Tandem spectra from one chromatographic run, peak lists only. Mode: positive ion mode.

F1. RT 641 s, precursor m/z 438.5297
mz: 436.2889 403.7566 395.7265 372.1778 371.1689 371.1443 344.7833 321.8582 315.1556 308.8943 306.8983 301.1651 269.1926 265.9760 187.8918 174.9853 144.8824 126.9668
Height: 3505 3333 4531 3333 10000 3333 3589 3078 2992 3846 3249 4445 3846 3505 3333 3675 3505 3932

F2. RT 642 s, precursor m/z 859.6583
mz: 857.6873 817.3658 812.2017 794.5449 776.7659 749.8177 728.7930 728.0851 625.7233 589.5496 556.8081 534.9214 520.0338 515.9064 465.2166 443.3004 442.3000 441.3912 441.2949 440.9356 439.5140 438.4962 437.1823 406.9578 386.2418 380.8278 362.9358 320.8629 315.2330 315.1504 284.8159 249.9182 242.9244 226.9500 195.0934 158.9605
Height: 840 527 577 552 565 502 615 515 502 627 527 502 527 740 552 690 4153 502 10000 502 1204 1129 489 502 565 489 527 577 502 1305 489 565 489 2146 615 577

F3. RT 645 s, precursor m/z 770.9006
mz: 768.5747 766.4979 742.0069 705.4272 702.8512 664.1174 635.8548 634.8819 567.9186 566.8845 566.8069 563.8479 521.3374 499.9004 498.9003 494.5697 441.2899 438.5026 431.9197 430.9116 401.7990 381.2946 362.9814 362.9286 362.8488 354.2675 294.9305 260.0882 227.9578 226.9499 226.8833 216.9338 186.0763 158.9632 136.0540 102.9012
Height: 795 884 634 648 1163 677 854 1591 707 3857 648 619 619 1738 10000 677 1355 839 619 8584 736 721 825 4360 648 781 1046 677 648 8984 810 648 604 1547 648 619

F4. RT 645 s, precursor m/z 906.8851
mz: 904.5665 903.5500 772.7830 770.8494 762.7900 702.8588 634.9326 634.8646 608.8763 566.8866 547.2619 545.1384 541.0938 525.8050 515.0489 498.8987 494.5607 493.5695 484.3364 464.9507 431.9216 414.7844 394.2310 386.0855 375.2362 364.9217 362.9255 353.0997 336.9343 294.9442 273.1680 252.8720 227.9550 226.9493 164.0944 158.9711
Height: 1259 2224 966 1416 899 1191 899 1663 899 1326 944 854 854 922 1213 1483 1932 989 854 899 854 1146 944 922 1191 1034 3101 966 1213 854 854 1259 1708 10000 1056 1595

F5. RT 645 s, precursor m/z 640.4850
mz: 638.6844 638.6053 637.9708 637.5406 637.3422 606.3840 603.0706 599.8734 575.3991 570.3448 552.7673 521.5783 507.1343 500.8299 468.7996 467.2452 456.3434 441.2910 430.9294 414.7641 380.8978 371.8128 371.1586 345.1786 301.1807 298.8675 288.9049 273.9613 270.2776 265.9952 252.8783 228.9505 226.9508 221.1372 158.9579 153.1198
Height: 5127 5000 5253 7128 8252 5876 5000 5501 5000 5375 6753 5375 4752 6626 5876 5501 6753 4876 9625 5127 5628 5000 7128 4501 5750 4625 4501 5375 5127 7249 5628 6003 10000 5000 6626 5750

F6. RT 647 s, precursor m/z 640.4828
mz: 638.6805 637.6283 618.7725 611.4177 610.9011 607.3840 569.3148 512.5718 472.2012 470.3563 388.8551 369.2802 360.8911 339.0894 337.3471 316.9349 311.2956 301.1633 298.9671 286.9898 283.2628 268.9604 253.1789 252.8813 226.9484 226.0894 225.2821 223.1304 184.8890 183.2095 181.0714 169.9484 158.9696 134.9974 126.0466
Height: 7461 7300 5711 7617 6506 6189 5556 6822 6350 5556 6822 6983 5556 6033 6189 6822 7300 6189 9045 10000 8889 6822 6667 8250 6506 6350 6189 5872 8411 6667 8094 5711 7778 7778 9206

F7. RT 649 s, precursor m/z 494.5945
mz: 492.5488 492.3082 491.4502 489.4667 473.7952 471.7953 464.2994 463.2898 453.7874 453.4787 452.4767 451.3536 430.9072 428.8709 423.3081 417.8226 391.2655 379.7961 364.1357 349.1582 340.3741 329.8811 314.8733 314.2026 301.1432 301.0811 294.9425 243.2443 240.2723 226.9512 215.7778 194.0805 185.8867 169.0807 158.9634 129.9853
Height: 2586 743 1115 945 697 712 960 851 914 1224 1439 774 1130 758 681 836 945 697 666 960 743 650 681 836 743 867 1409 681 712 10000 728 728 697 805 2353 712

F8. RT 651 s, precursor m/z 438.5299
mz: 436.3457 428.2047 413.8100 409.3643 407.0040 396.1913 372.1704 371.1659 371.0281 369.2400 358.7297 345.8090 322.0201 320.8889 317.8727 315.1630 301.1775 296.1465 281.2679 271.9830 271.3073 253.8838 242.2859 226.9457 214.2520 194.0561 191.9684 171.1110
Height: 2587 2352 2352 2529 2765 2529 4410 10000 2705 2352 3175 2647 2705 2823 2470 2352 3058 3116 2352 2705 2411 2881 5471 2881 5058 2647 2647 2705

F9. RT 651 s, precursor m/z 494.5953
mz: 492.5588 492.3056 491.3195 491.2864 491.2009 463.7905 455.3214 453.7890 453.4885 452.4846 447.7679 436.4814 429.0206 409.8074 409.1349 409.0544 364.1216 362.9281 358.1570 328.3403 318.7888 271.3202 270.3170 270.1218 266.8021 256.2614 251.9782 244.2848 242.2862 226.9515 222.9740 220.9399 220.2128 213.7892 197.0201 184.8899
Height: 4013 2697 3157 2500 2566 3026 4211 3288 2631 3288 2631 6118 2500 3486 2566 2500 3288 5722 2697 2697 2631 2697 3617 2960 2433 3026 3748 2960 7105 10000 3288 2500 2828 2697 2960 3288

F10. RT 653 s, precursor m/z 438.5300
mz: 436.2720 436.1972 435.7401 425.4196 400.9701 397.2405 394.8877 390.7458 388.0947 385.8122 372.1591 371.1630 368.9557 346.7893 315.6930 315.2087 315.1614 311.0508 310.3547 300.7736 253.8765 245.0841 238.8059 226.9495 206.9671 198.0460 146.1910
Height: 2096 1905 2190 2143 1857 2001 1905 1905 2286 2048 3095 10000 2430 2001 2762 2048 2381 2190 2048 1905 2096 2430 2715 2096 1857 2096 2048

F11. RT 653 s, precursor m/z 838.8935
mz: 797.6740 771.4620 746.8516 702.8712 694.8135 639.7419 635.8754 634.8755 634.2665 610.9562 567.9192 567.8860 566.8842 563.2947 552.7399 531.7782 524.8294 498.8910 469.9040 443.7827 430.9104 427.8491 421.2304 420.8860 401.9391 378.8927 362.9261 294.9363 292.9483 228.9598 227.9580 226.9484 216.9165 174.9326 158.9644 106.0853
Height: 825 825 994 2157 825 740 1121 2178 782 1078 867 740 4800 1015 867 825 867 888 740 740 1713 740 930 1057 761 761 3616 909 888 1733 1078 10000 782 888 1670 846

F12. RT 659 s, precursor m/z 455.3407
mz: 453.7953 453.4792 453.2591 453.2145 452.8061 452.4807 450.2052 422.2943 415.2849 412.3189 404.0498 385.1816 385.1372 362.9601 329.1737 320.8645 313.2162 284.2933 284.0249 255.9586 254.8644 253.8772 252.8738 241.1807 226.9512 218.9238 216.9286 179.0611 142.1314
Height: 4912 7015 4647 10000 4210 9912 3596 3945 5963 4298 3419 7015 4647 3419 3419 4735 4298 3596 3860 3333 3419 3333 9206 3772 3945 3333 8243 3333 3860

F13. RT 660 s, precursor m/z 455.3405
mz: 453.7746 453.4830 453.3057 453.2179 452.8517 452.4816 452.3055 452.2603 448.9256 434.6982 409.3592 388.8427 385.1677 384.1918 381.1860 371.7636 351.1918 330.1885 322.8734 321.8728 320.8650 309.1850 295.3380 294.9892 273.0468 265.8172 256.8282 252.8745 246.1823 224.1131 218.9189 188.9903 186.9955 185.8881 171.0611 108.0790
Height: 4812 6980 6038 6509 4621 9529 10000 5188 4338 4058 4621 4246 6509 4529 4246 4529 4717 6509 5188 3962 8771 3962 5188 4058 4433 4338 4246 6321 3962 5659 4717 4529 4246 4150 5000 4338

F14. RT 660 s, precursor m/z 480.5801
mz: 478.7849 478.4922 478.3463 478.3072 477.4935 477.4240 477.2932 442.3032 441.2948 437.7494 433.3298 416.0021 415.1298 414.2219 381.1394 354.9990 311.2181 307.1794 297.1604 270.9788 270.3206 243.9359 242.2849 228.2677 226.9451 207.0475 175.9556 171.0611 146.9863 127.0297 106.9522
Height: 2201 3028 2339 1652 1835 1927 1605 5735 10000 1605 1789 1927 1835 1652 1835 2156 2431 1927 2201 2249 1652 1652 1835 2110 1560 1605 2891 1973 1698 2065 2661

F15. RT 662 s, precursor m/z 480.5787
mz: 478.3392 478.2852 478.2372 477.2936 442.3118 441.2980 401.0063 397.8877 396.1349 388.8443 362.9973 313.1840 271.3164 228.2679 226.9428 209.0398 178.9916 158.9624 149.0178
Height: 4591 3979 10000 4591 7451 7247 3675 4183 3879 4285 3675 5102 3879 3979 3164 3879 3979 3573 4081

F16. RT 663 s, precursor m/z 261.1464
mz: 259.1136 239.0828 237.8963 146.0081 144.0355 141.8772 105.9520
Height: 10000 5144 5570 6287 7001 7714 6431

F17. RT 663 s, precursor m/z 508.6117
mz: 506.7853 506.6151 506.5591 506.5031 505.3271 493.5611 492.5226 469.2914 447.2358 442.3167 441.2862 438.2506 437.2358 424.2298 419.3289 372.1565 371.1547 353.8035 346.8115 344.8055 327.9209 318.7948 316.7831 306.9048 285.8854 284.3361 281.2636 276.1534 262.1306 259.1104 258.7516 226.9524 171.0558 159.9701 156.0771
Height: 5051 3685 3262 3894 10000 4317 3685 3788 4317 4525 9262 5475 7999 3999 4843 4420 5683 3788 4317 3685 3894 3685 3788 5998 4105 3894 4211 4525 3788 4737 3999 5789 4420 4631 5683

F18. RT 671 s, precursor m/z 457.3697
mz: 455.3124 441.2835 434.0387 421.9009 420.9897 393.8169 393.0984 391.2184 365.9953 363.2299 347.2210 346.2166 345.2148 341.3296 337.2894 320.8659 315.1601 257.0770 252.8741 251.1019 239.1199 234.0943 233.2138 233.0908 226.9529 205.9035 190.8060 158.9615 142.0860 134.0924 120.9635
Height: 10000 290 266 253 278 303 266 303 259 315 729 1310 8675 253 278 259 278 303 457 624 259 637 303 2960 612 272 284 272 321 253 1186

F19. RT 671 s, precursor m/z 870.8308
mz: 867.6883 867.5609 849.4968 828.8392 802.8545 705.1295 566.8865 562.4121 498.8923 472.9076 471.2730 455.3046 448.3523 442.2977 439.5082 438.5012 436.4636 431.9154 430.9174 409.1136 362.9254 326.8733 325.0586 310.8355 298.9885 292.9656 266.9704 255.9932 227.9576 226.9501 200.9529 165.0138 158.9663 135.0763 98.9961 98.9803
Height: 561 547 604 576 648 532 964 734 1108 547 676 1885 906 576 2201 10000 619 1036 878 561 1237 547 518 547 547 532 590 547 590 3237 590 648 1395 619 849 720

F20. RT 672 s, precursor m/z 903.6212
mz: 901.6042 901.5565 887.5607 871.5533 770.9445 702.8631 663.3815 663.3052 662.3058 661.3030 660.2911 635.3212 634.8647 593.2688 577.2599 576.2681 575.2639 567.9017 566.8879 547.2621 520.2473 517.2527 516.2416 515.2861 515.2414 498.9062 492.2325 488.8074 488.2267 467.5352 459.2136 430.9116 362.9272 294.9384 226.9501 158.9617
Height: 1724 1099 1207 1078 1207 2219 1293 2198 5605 9893 1250 2026 1422 1401 1401 3169 6465 1056 1229 1962 1229 1422 1207 1272 4763 1509 1229 1056 1121 1401 1078 5366 2306 1466 10000 1853

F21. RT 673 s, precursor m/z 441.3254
mz: 439.5061 439.4225 439.3351 439.2585 439.1562 438.4999 438.4292 438.3542 438.2308 406.4297 406.2090 399.2314 372.1636 371.1631 354.6735 297.2708 270.7631 243.2840 242.2807 227.7483 226.9471 200.0993
Height: 6138 409 398 421 500 10000 409 432 443 500 545 466 352 580 398 648 454 852 409 466 432 500

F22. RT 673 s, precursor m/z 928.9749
mz: 925.6058 925.5289 864.7740 843.4240 834.2011 821.6994 796.7825 759.8143 713.4953 684.7217 649.2324 580.2717 579.3419 496.5630 495.5705 495.3239 494.5650 486.8951 478.2515 456.8426 453.1703 430.9352 430.9062 422.8957 422.2533 420.8925 393.7544 353.0823 349.1627 329.2390 321.8770 320.8993 320.8657 294.9359 226.9493 184.8844
Height: 446 521 584 500 521 531 531 478 446 563 468 510 510 1924 4060 457 10000 553 468 691 584 489 531 457 489 468 468 436 670 574 489 553 553 446 1637 457

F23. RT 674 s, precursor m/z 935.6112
mz: 903.5609 876.5464 801.6772 796.7838 702.8549 638.7719 634.8825 621.2625 608.2595 581.2855 580.2643 579.2562 552.2491 551.2538 551.2162 548.3046 535.2695 534.2551 522.5884 504.2441 503.2546 498.8963 476.2684 465.2263 463.2285 456.8434 455.3036 391.9750 388.8468 363.9273 362.9636 362.9265 310.8815 294.9386 252.8759 226.9485
Height: 2324 2638 2797 3622 2402 2324 2324 2638 3229 2284 4607 5986 2480 4173 3466 2245 3071 5277 2245 6851 2913 4371 2086 4331 2126 2165 1929 1969 4920 2953 1929 5040 2165 2165 2086 10000

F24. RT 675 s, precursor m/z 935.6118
mz: 932.7482 918.5593 831.5297 770.8348 667.2744 638.2917 634.8637 581.2668 580.2599 579.2597 566.8807 565.2345 552.2300 551.2611 551.2308 550.2251 536.2565 535.2594 534.2633 534.2192 522.2480 507.2632 504.2430 503.2418 501.2179 478.2283 452.2167 448.2560 448.2222 420.2309 362.9226 320.8629 243.9418 226.9505 158.9659 130.9901
Height: 1778 1912 1880 1778 2885 2549 2213 3120 3857 10000 2114 2146 4427 3456 3120 1744 3086 2280 6074 3824 1812 2817 2315 2348 2081 2213 2213 2248 3354 1845 4630 2348 3053 6038 2852 1947

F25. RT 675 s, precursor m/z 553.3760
mz: 553.3721 551.8333 551.7668 551.4209 551.3543 550.6280 519.3085 499.2708 498.2829 497.2770 485.7964 466.2437 465.2386 463.8530 442.2168 441.2127 437.4408 436.4839 432.9276 430.9091 395.4256 362.9211 348.8939 311.1300 296.3304 287.8067 284.8124 282.3227 221.1581 217.0513 214.1552 200.9527 199.0959 158.9597 139.0090 128.9480
Height: 1021 392 423 567 3762 1948 567 887 4897 10000 392 598 526 464 1000 773 495 392 423 423 412 412 453 412 412 423 474 423 443 557 526 505 649 526 453 443

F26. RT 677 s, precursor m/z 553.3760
mz: 553.3740 551.8289 551.7025 551.6348 551.3553 550.6288 550.5854 499.2814 498.2809 497.2795 455.3095 442.2268 441.2184 329.2543 298.3524 226.9531 181.1256
Height: 844 326 236 569 2561 1038 293 533 3643 10000 290 258 243 240 243 315 208

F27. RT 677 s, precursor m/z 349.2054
mz: 347.2506 347.1735 347.1273 305.2156 275.1229 226.9469 178.8825 171.8327
Height: 8255 4652 10000 5000 5813 5000 4187 4418

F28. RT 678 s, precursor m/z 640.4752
mz: 638.6899 638.6036 638.5306 638.3845 637.5198 636.8918 636.6863 629.9542 625.5559 573.1685 570.3089 569.3107 522.6030 520.5712 507.2030 484.5436 455.3035 437.1545 371.8752 370.2075 361.3008 325.3281 311.3097 310.3132 294.9621 283.2647 282.3276 265.9635 232.8981 228.9554 226.9516 213.1519 159.9629 156.0752
Height: 10000 5542 6464 5385 4000 8927 4771 5849 6922 5385 7078 8000 5849 5385 7235 8156 6615 6922 5385 7078 8464 8156 6464 5849 6000 9078 9078 6464 7542 5542 9078 6615 6000 7235

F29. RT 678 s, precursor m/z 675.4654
mz: 673.6161 672.7951 672.6463 672.3460 671.4948 657.1876 651.8666 642.9285 641.4255 640.9438 606.4134 562.5873 537.9247 494.9781 483.9874 472.8971 442.8790 430.9055 420.1942 419.1871 409.8994 406.9511 388.8486 368.4252 364.9190 362.9277 337.8456 336.9244 311.2922 303.1952 301.2089 295.2699 265.9538 226.9460 200.9531 129.9877
Height: 7251 8696 6377 6523 6670 5654 7104 5654 6089 5508 6670 6523 5654 6670 7104 6089 5942 5508 6235 5508 5508 6377 5654 5508 5654 7104 5366 5942 6523 7104 5942 5508 5366 10000 6235 5942

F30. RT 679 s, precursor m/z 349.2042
mz: 347.2610 347.1784 347.1357 335.3298 272.2945 203.0974
Height: 6314 8553 10000 7892 6182 6581

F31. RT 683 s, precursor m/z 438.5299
mz: 436.4313 436.2140 435.3924 432.6889 407.0439 405.7680 401.3699 373.1646 372.1639 371.1628 369.0065 366.1675 355.1086 346.1458 337.1330 327.0071 323.2533 322.1057 318.2168 315.1496 307.8083 301.1738 277.2103 276.8956 270.0334 254.8804 242.2781 240.7297 220.1004 203.1317 183.2131 166.0949 132.9821
Height: 2088 6211 3461 2144 2308 3187 1978 2254 1978 10000 2199 2033 1924 2529 2473 2144 2803 2199 2254 1924 2254 3902 1978 2144 2254 2088 2529 1924 2199 2254 2199 2418 2803

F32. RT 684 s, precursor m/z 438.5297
mz: 414.3759 406.2171 391.1869 381.3298 378.9085 371.1631 370.9313 370.3527 342.2458 336.9861 335.7633 327.8780 321.8692 320.8595 306.8865 284.2983 265.9633 243.2897 226.9556 216.9239 215.2403 211.0850 186.0821 172.1196 167.0304 165.0062 149.0226 133.0989 110.0787
Height: 2018 2018 1929 1839 2243 10000 2198 1705 1839 1839 1929 1794 2781 2063 1974 2915 2825 1794 2333 1749 2018 2243 2063 1749 2557 1794 2108 1749 2871

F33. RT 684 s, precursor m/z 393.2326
mz: 391.2617 391.1631 349.3257 328.2348 322.9699 321.2339 281.1771 226.9489 158.9631 95.0848
Height: 6670 4557 5114 4224 5557 4667 5666 10000 3780 4557

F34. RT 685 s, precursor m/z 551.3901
mz: 549.8430 549.5837 549.4727 549.3370 548.6349 540.4329 519.9760 518.8193 508.5297 503.2455 481.2527 479.1868 467.5387 441.2961 430.9178 395.4617 339.3542 295.2628 292.9588 287.1371 285.2567 282.3029 274.2815 267.2632 265.9568 254.2783 249.1830 245.1185 244.2686 226.9512 200.9585 133.0851
Height: 8332 5971 9029 9718 5278 5556 6108 7220 5556 4444 7776 5278 5000 5278 7635 5137 5278 7083 5137 6527 6108 5415 5556 6386 6249 10000 5415 6527 5137 4859 5137 5000

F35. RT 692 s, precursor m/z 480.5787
mz: 478.5115 478.4550 478.2896 476.8934 463.8062 445.2768 442.3097 441.2961 435.2086 423.4147 395.1648 355.9896 330.3367 299.2810 297.2907 254.2795 234.9983 209.0339 158.9674 150.0180 141.1173 140.0671 98.9842
Height: 4391 4391 6465 4514 6955 7687 6708 10000 5856 4391 4757 4881 6342 4881 7440 4634 4514 5247 6342 4881 5124 5124 6831

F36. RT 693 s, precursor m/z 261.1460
mz: 259.1206 232.0819 205.1192 162.9420
Height: 6908 10000 7997 6726

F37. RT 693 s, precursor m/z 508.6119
mz: 506.5428 505.2732 475.2831 465.3901 464.9866 464.5186 464.2659 447.3042 441.2973 439.3422 439.2504 439.1530 438.2511 437.2314 413.1660 389.1707 371.1618 371.1197 304.9654 254.2768 252.8728 226.9485 216.9287 213.0707 184.8870 172.0703 151.1123
Height: 4190 3619 4190 3808 4095 2952 3428 4760 4382 3619 3332 4475 4858 10000 4284 3332 3904 4190 4190 4190 3332 6477 4284 5142 3428 4569 3808

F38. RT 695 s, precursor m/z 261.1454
mz: 259.2878 259.1563 259.1051 259.0204 251.7952 185.1418 144.0792 119.0655
Height: 5553 5714 6982 8095 10000 5714 7934 6506

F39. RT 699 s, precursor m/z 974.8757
mz: 940.0467 938.2896 866.9034 842.2808 841.2701 839.9022 839.2361 774.0659 771.9349 703.2015 685.1815 678.1802 635.1694 569.5900 558.4841 553.6629 520.8403 500.1437 499.1329 499.0739 473.1058 431.1201 417.1418 410.0728 380.1233 366.1760 365.1177 363.0968 307.2581 295.0787 266.0975 258.2303 244.0631 227.0607 172.1975 159.0359
Height: 771 827 846 940 752 808 1560 827 808 959 733 733 752 940 733 771 1053 733 827 752 771 2406 865 808 959 846 865 1918 771 921 1654 1015 733 10000 959 789

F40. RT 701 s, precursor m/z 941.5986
mz: 939.9849 939.1029 923.9739 917.1456 872.2390 771.2289 769.1967 703.1918 674.2081 645.5846 635.1819 627.5666 594.5054 586.5496 585.5281 567.5010 567.1685 535.4642 523.8467 522.8449 514.4807 513.4517 509.8178 508.8234 507.4383 503.5041 500.1539 499.4511 494.7988 431.1271 364.1101 363.1013 266.0879 227.0603 159.0386 99.9852
Height: 1050 1353 836 1014 908 1975 836 1743 1583 943 3381 1139 925 1246 2295 1139 997 1210 1228 925 1317 836 836 1531 978 836 1672 1583 1975 2367 1050 2010 978 10000 1210 943

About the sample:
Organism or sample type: Cyanobacteria
Mass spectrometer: maXis
Preparation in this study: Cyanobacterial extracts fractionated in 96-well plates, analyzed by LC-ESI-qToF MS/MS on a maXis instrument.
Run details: method: LC-ESI-qToF MS/MS, maXis
Dataset: Cyanobacteria
